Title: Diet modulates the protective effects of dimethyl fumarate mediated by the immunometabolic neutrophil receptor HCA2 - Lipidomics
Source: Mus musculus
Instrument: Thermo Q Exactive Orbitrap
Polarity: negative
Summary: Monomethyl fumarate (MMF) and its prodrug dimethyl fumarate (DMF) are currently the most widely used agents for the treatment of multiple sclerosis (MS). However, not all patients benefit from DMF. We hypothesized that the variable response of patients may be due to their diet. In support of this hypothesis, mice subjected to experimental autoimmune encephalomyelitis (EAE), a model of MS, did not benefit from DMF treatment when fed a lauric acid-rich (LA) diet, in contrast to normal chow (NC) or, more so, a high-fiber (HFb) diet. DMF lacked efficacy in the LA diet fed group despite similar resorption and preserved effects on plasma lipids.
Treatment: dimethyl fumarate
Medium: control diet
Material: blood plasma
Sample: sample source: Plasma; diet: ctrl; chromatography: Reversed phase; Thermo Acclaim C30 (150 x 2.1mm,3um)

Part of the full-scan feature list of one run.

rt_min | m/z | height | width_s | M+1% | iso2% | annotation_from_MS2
8.09 | 1030.523 | 1.0e6 | 23 | 56 | 19 |
8.09 | 716.569 | 9.3e5 | 10 | - | - |
8.20 | 820.515 | 1.4e7 | 16 | 50 | 14 | C45H75NO10P-
8.20 | 859.535 | 1.0e7 | 12 | 49 | 16 |
8.20 | 838.561 | 1.6e6 | 22 | 47 | - |
8.20 | 888.502 | 1.6e6 | 16 | - | - |
8.20 | 927.524 | 9.9e5 | 12 | 60 | - |
8.25 | 1173.762 | 3.3e6 | 12 | 79 | - |
8.25 | 868.533 | 1.8e6 | 16 | - | - |
8.25 | 728.525 | 1.2e6 | 16 | 45 | - | C40H76NO8P [M-H]-
8.25 | 936.521 | 1.1e6 | 16 | - | - |
8.29 | 1175.777 | 1.2e7 | 12 | 76 | 30 | C73H107O12-
8.29 | 788.546 | 8.6e6 | 16 | 46 | - |
8.29 | 846.530 | 2.6e6 | 14 | 45 | - |
8.29 | 738.509 | 2.6e6 | 12 | 51 | - |
8.29 | 1221.782 | 9.9e5 | 12 | 83 | - |
8.35 | 1606.104 | 1.1e6 | 14 | 97 | - |
8.39 | 918.548 | 8.4e6 | 22 | 52 | 17 | C48H82NNaO12P-
8.39 | 2461.669 | 3.8e6 | 11 | 167 | - |
8.39 | 814.561 | 3.5e6 | 19 | 74 | - | PC 35:3, C43H80NO8P [M+HCOO]-
8.39 | 894.586 | 9.7e5 | 19 | 68 | 26 |
8.39 | 1632.120 | 9.0e5 | 19 | 99 | 85 |
8.39 | 850.452 | 8.9e5 | 11 | - | - |
8.44 | 850.561 | 3.8e8 | 15 | 51 | 16 |
8.44 | 747.566 | 9.6e7 | 15 | 45 | 11 |
8.44 | 790.539 | 3.5e7 | 19 | 50 | 13 |
8.44 | 687.545 | 3.2e7 | 15 | 42 | 11 |
8.44 | 1656.121 | 2.6e7 | 11 | 105 | 57 |
8.44 | 1553.126 | 1.5e7 | 11 | 89 | 47 |
8.44 | 864.575 | 4.0e6 | 15 | 58 | 18 | PC 38:6, C46H80NO8P [M+CH3COO]-
8.44 | 2358.678 | 3.4e6 | 11 | 150 | - |
8.44 | 829.567 | 2.4e6 | 15 | 29 | - |
8.44 | 1621.113 | 2.1e6 | 19 | 94 | 48 |
8.44 | 1450.131 | 1.8e6 | 11 | 122 | 50 |
8.44 | 840.533 | 1.2e6 | 19 | 76 | 40 |
8.44 | 2255.685 | 1.1e6 | 11 | 108 | 97 |
8.44 | 2426.665 | 9.8e5 | 15 | 160 | - |
8.44 | 761.583 | 8.7e5 | 15 | 51 | - |
8.49 | 859.534 | 4.5e6 | 16 | 48 | - | PI 36:3, C45H81O13P [M-H]-
8.49 | 1579.143 | 1.4e6 | 16 | 97 | 48 |
8.49 | 714.554 | 9.5e5 | 13 | 53 | - |
8.54 | 876.576 | 5.3e7 | 17 | 52 | 16 | PC 40:7, C48H82NO8P [M+HCOO]-
8.54 | 816.556 | 4.9e6 | 19 | 41 | 12 |
8.54 | 1682.134 | 4.3e6 | 16 | 113 | 60 |
8.54 | 883.535 | 2.9e6 | 13 | 49 | - | PI 38:5, C47H81O13P [M-H]-
8.54 | 750.529 | 1.9e6 | 17 | 47 | 19 | C38H76NO8P [M+HCOO]-
8.54 | 1750.120 | 1.3e6 | 13 | 113 | 60 |
8.61 | 796.514 | 1.1e7 | 14 | 46 | 15 |
8.61 | 944.564 | 2.5e6 | 14 | 53 | 17 |
8.61 | 986.535 | 1.4e6 | 28 | 47 | - |
8.61 | 1012.551 | 8.2e5 | 14 | - | - |
8.66 | 782.639 | 3.6e7 | 13 | 47 | 12 |
8.66 | 722.617 | 9.7e6 | 17 | 40 | 9 |
8.66 | 753.542 | 4.0e6 | 13 | 44 | 14 |
8.66 | 850.623 | 2.4e6 | 14 | 49 | - |
8.66 | 781.632 | 1.6e6 | 13 | - | - |
8.66 | 836.582 | 1.4e6 | 13 | 51 | - |
8.66 | 1398.810 | 9.1e5 | 13 | - | - |
8.71 | 822.530 | 6.8e6 | 13 | 52 | 17 |
8.71 | 871.534 | 6.3e6 | 13 | 49 | 15 | PI 37:4, C46H81O13P [M-H]-
8.77 | 776.545 | 2.5e7 | 16 | 46 | 12 |
8.77 | 716.524 | 3.9e6 | 16 | 47 | 11 |
8.77 | 1558.104 | 3.4e6 | 16 | 89 | - |
8.77 | 773.581 | 2.4e6 | 17 | 55 | - | SM 36:2;O2, C41H81N2O6P [M+HCOO]-
8.77 | 902.592 | 1.1e6 | 17 | 78 | - | PC 42:8, C50H84NO8P [M+HCOO]-
8.77 | 1564.199 | 1.1e6 | 13 | 84 | - |
8.77 | 2340.659 | 1.1e6 | 13 | - | - |
8.77 | 1744.093 | 9.4e5 | 17 | 76 | 55 |
8.77 | 962.536 | 8.6e5 | 17 | 70 | - |
8.83 | 826.561 | 5.3e8 | 17 | 49 | 14 |
8.83 | 766.539 | 6.6e7 | 17 | 46 | 12 |
8.83 | 1608.120 | 5.0e7 | 13 | 98 | 53 |
8.83 | 762.508 | 2.1e7 | 13 | 50 | 13 | PE 38:6, C43H74NO8P [M-H]-
8.83 | 2389.671 | 8.1e6 | 13 | 142 | - |
8.83 | 894.548 | 7.8e6 | 17 | 52 | - |
8.83 | 840.575 | 5.7e6 | 17 | 49 | - |
8.83 | 1676.108 | 4.2e6 | 17 | 104 | 56 |
8.83 | 1544.068 | 2.8e6 | 13 | 98 | - |
8.83 | 830.572 | 2.7e6 | 17 | - | - |
8.83 | 2457.658 | 1.6e6 | 13 | 131 | - |
8.83 | 816.531 | 1.4e6 | 14 | 67 | 54 |
8.83 | 1632.116 | 1.3e6 | 13 | 121 | - |
8.83 | 870.588 | 1.3e6 | 20 | - | - |
8.83 | 767.486 | 1.2e6 | 14 | - | - | C42H73O10P [M-H]-
8.87 | 740.547 | 4.0e7 | 17 | 44 | - |
8.87 | 772.514 | 6.0e6 | 14 | 39 | - |
8.87 | 1522.106 | 4.0e6 | 14 | 94 | 42 |
8.87 | 2416.689 | 3.1e6 | 14 | 95 | 54 |
8.87 | 739.541 | 2.5e6 | 10 | - | - |
8.87 | 2305.667 | 9.4e5 | 14 | - | - |
8.94 | 852.576 | 1.3e8 | 13 | 51 | 15 | PC 38:5, C46H82NO8P [M+HCOO]-
8.94 | 1634.135 | 1.5e7 | 10 | 98 | 54 |
8.94 | 792.556 | 1.1e7 | 13 | 47 | 11 | C45H79NO8P-
8.94 | 788.524 | 4.4e6 | 13 | 46 | - | PE 40:7, C45H76NO8P [M-H]-
8.94 | 698.557 | 3.1e6 | 13 | - | - |
8.94 | 920.564 | 2.8e6 | 13 | 56 | - | C48H84NNaO12P-
8.94 | 1702.123 | 2.0e6 | 10 | 112 | - |
8.94 | 866.589 | 1.4e6 | 17 | - | - |
8.94 | 847.534 | 1.0e6 | 23 | 48 | - |
8.94 | 2485.680 | 1.0e6 | 10 | - | - |
8.99 | 1584.120 | 1.5e7 | 14 | 92 | - |
8.99 | 1611.134 | 1.3e7 | 23 | - | - |
8.99 | 2341.672 | 3.4e6 | 12 | 147 | - |
8.99 | 864.576 | 2.1e6 | 14 | 57 | - | PC 39:6, C47H82NO8P [M+HCOO]-
8.99 | 1652.111 | 1.3e6 | 13 | 85 | - |
8.99 | 1498.105 | 1.3e6 | 10 | - | - |
9.05 | 802.561 | 9.6e8 | 18 | 48 | 13 |
9.05 | 2367.686 | 3.0e6 | 12 | 143 | 109 |
9.05 | 743.488 | 2.3e6 | 15 | 54 | - | C40H72O10P-
9.10 | 1560.121 | 1.4e8 | 12 | 97 | 48 |
9.10 | 742.540 | 1.4e8 | 15 | 44 | 11 |
9.10 | 2317.672 | 2.5e7 | 12 | 156 | 107 |
9.10 | 816.576 | 8.5e6 | 22 | 57 | 15 | PC 34:2, C42H80NO8P [M+CH3COO]-
9.10 | 870.548 | 7.4e6 | 29 | 50 | 15 |
9.10 | 802.484 | 5.6e6 | 15 | 42 | 10 |
9.10 | 804.522 | 4.6e6 | 22 | 48 | - |
9.10 | 1628.106 | 4.4e6 | 18 | 99 | 47 |
9.10 | 802.624 | 2.6e6 | 15 | 25 | - |
9.10 | 846.586 | 2.3e6 | 18 | 49 | - |
9.10 | 792.529 | 2.0e6 | 11 | 41 | 47 |
9.10 | 802.461 | 2.0e6 | 15 | - | - |
9.10 | 1574.135 | 1.9e6 | 12 | 90 | 50 |
9.10 | 2385.658 | 1.8e6 | 15 | 131 | 98 |
9.10 | 749.582 | 1.6e6 | 15 | 35 | - | SM 34:0;O2, C39H81N2O6P [M+HCOO]-
9.10 | 257.637 | 1.5e6 | 12 | - | - |
9.10 | 2697.951 | 1.4e6 | 12 | - | - |
9.10 | 2697.445 | 1.1e6 | 8 | - | - |
9.10 | 257.748 | 1.0e6 | 12 | - | - |
9.10 | 257.525 | 9.9e5 | 12 | 53 | - |
9.10 | 279.233 | 9.0e5 | 12 | - | - |
9.14 | 2343.685 | 5.7e6 | 28 | 135 | 103 |
9.14 | 830.535 | 3.6e6 | 11 | 52 | - |
9.14 | 798.530 | 3.3e6 | 22 | 46 | - |
9.14 | 722.514 | 1.4e6 | 12 | - | - |
9.14 | 859.533 | 1.2e6 | 15 | - | - | PI 36:3, C45H81O13P [M-H]-
9.19 | 1586.135 | 2.2e7 | 19 | 97 | 50 |
9.19 | 909.550 | 4.4e6 | 12 | 52 | - | PI 40:6, C49H83O13P [M-H]-
9.19 | 834.565 | 9.5e5 | 15 | 68 | - |
9.24 | 828.577 | 1.6e8 | 19 | 51 | 14 |
9.24 | 738.509 | 3.2e7 | 13 | 46 | 11 | PE 36:4, C41H74NO8P [M-H]-
9.24 | 768.556 | 1.9e7 | 19 | 44 | 12 | C43H80NO8P [M-H]-
9.24 | 767.559 | 5.9e6 | 13 | - | - |
9.24 | 1612.150 | 5.8e6 | 16 | 101 | 50 |
9.24 | 2370.706 | 3.2e6 | 13 | 66 | 33 |
9.24 | 1496.069 | 1.6e6 | 13 | 91 | 52 |
9.24 | 822.529 | 1.2e6 | 13 | 59 | - |
9.24 | 2411.673 | 9.2e5 | 19 | 145 | 98 |
9.24 | 806.496 | 8.5e5 | 14 | 63 | - |
9.30 | 1654.125 | 3.3e6 | 16 | 75 | 45 |
9.30 | 806.534 | 1.7e6 | 29 | 56 | 19 |
9.30 | 1522.085 | 1.4e6 | 14 | 99 | 44 |
9.30 | 1680.140 | 1.3e6 | 17 | 93 | 44 |
9.30 | 554.515 | 9.1e5 | 11 | - | - |
9.30 | 2437.689 | 7.9e5 | 14 | 119 | 107 |
9.36 | 764.524 | 1.5e7 | 14 | 45 | - | PE 38:5, C43H76NO8P [M-H]-
9.36 | 864.577 | 5.0e6 | 17 | 82 | - |
9.36 | 896.564 | 4.6e6 | 17 | 52 | 16 |
9.36 | 835.534 | 3.4e6 | 14 | 51 | 15 | PI 34:1, C43H81O13P [M-H]-
9.36 | 964.551 | 1.3e6 | 17 | 56 | - |
9.36 | 1722.112 | 1.0e6 | 14 | 93 | 46 |
9.42 | 780.520 | 3.7e6 | 17 | 47 | - |
9.42 | 938.537 | 1.4e6 | 17 | 50 | - |
9.42 | 832.511 | 9.7e5 | 17 | - | - | C44H76NNaO10P-
9.42 | 886.621 | 9.2e5 | 13 | - | - |
9.42 | 761.583 | 9.0e5 | 13 | 43 | - |
9.47 | 840.576 | 4.8e6 | 15 | 52 | - | PC 37:4, C45H82NO8P [M+HCOO]-
9.47 | 1555.164 | 2.5e6 | 12 | 102 | 52 |
9.47 | 1623.148 | 1.2e6 | 13 | 87 | 49 |
9.47 | 933.579 | 1.1e6 | 13 | 52 | - |
9.52 | 797.605 | 1.4e8 | 16 | 45 | 12 |
9.52 | 737.584 | 2.0e7 | 16 | 43 | 12 |
9.52 | 714.509 | 1.6e7 | 12 | 44 | 11 | PE 34:2, C39H74NO8P [M-H]-
9.52 | 796.599 | 8.7e6 | 16 | - | - |
9.52 | 1550.208 | 5.2e6 | 9 | 84 | 44 |
9.52 | 811.619 | 1.3e6 | 16 | 56 | - |
9.52 | 736.577 | 1.2e6 | 16 | - | - |
9.52 | 1649.166 | 1.0e6 | 20 | 88 | 52 |
9.58 | 852.577 | 2.6e7 | 17 | 50 | - | PC 38:5, C46H82NO8P [M+HCOO]-
9.58 | 1638.154 | 1.0e7 | 17 | 95 | 46 |
9.58 | 836.581 | 4.2e6 | 19 | 47 | 14 | C47H83NO9P-
9.58 | 1581.180 | 3.7e6 | 19 | 103 | 46 |
9.58 | 1706.144 | 1.5e6 | 20 | 90 | 50 |
9.58 | 1643.109 | 1.5e6 | 17 | 99 | - |
9.58 | 2421.723 | 1.3e6 | 14 | 134 | 92 |
9.58 | 2524.699 | 1.2e6 | 14 | 130 | 108 |
9.58 | 1605.181 | 1.2e6 | 13 | 109 | 105 |
9.58 | 2390.753 | 9.8e5 | 13 | 111 | - |
9.62 | 885.551 | 3.8e8 | 14 | 51 | 16 |
9.62 | 1772.105 | 1.1e7 | 14 | 114 | 64 |
9.62 | 1669.127 | 8.5e6 | 14 | 100 | 58 |
9.62 | 953.538 | 8.0e6 | 17 | 52 | 14 |
9.62 | 790.562 | 3.7e6 | 17 | 48 | 61 |
9.62 | 1693.127 | 2.4e6 | 14 | 95 | 82 |
9.62 | 1794.087 | 2.1e6 | 14 | 88 | 54 |
9.62 | 862.597 | 1.8e6 | 17 | 51 | - | C49H85NO9P-
9.62 | 1737.114 | 1.4e6 | 17 | 120 | 55 |
9.62 | 1637.152 | 1.4e6 | 17 | - | - |
9.62 | 2555.668 | 1.2e6 | 14 | 147 | 98 |
9.62 | 2578.653 | 1.1e6 | 14 | 90 | 69 |
9.62 | 2452.688 | 9.4e5 | 14 | 130 | - |
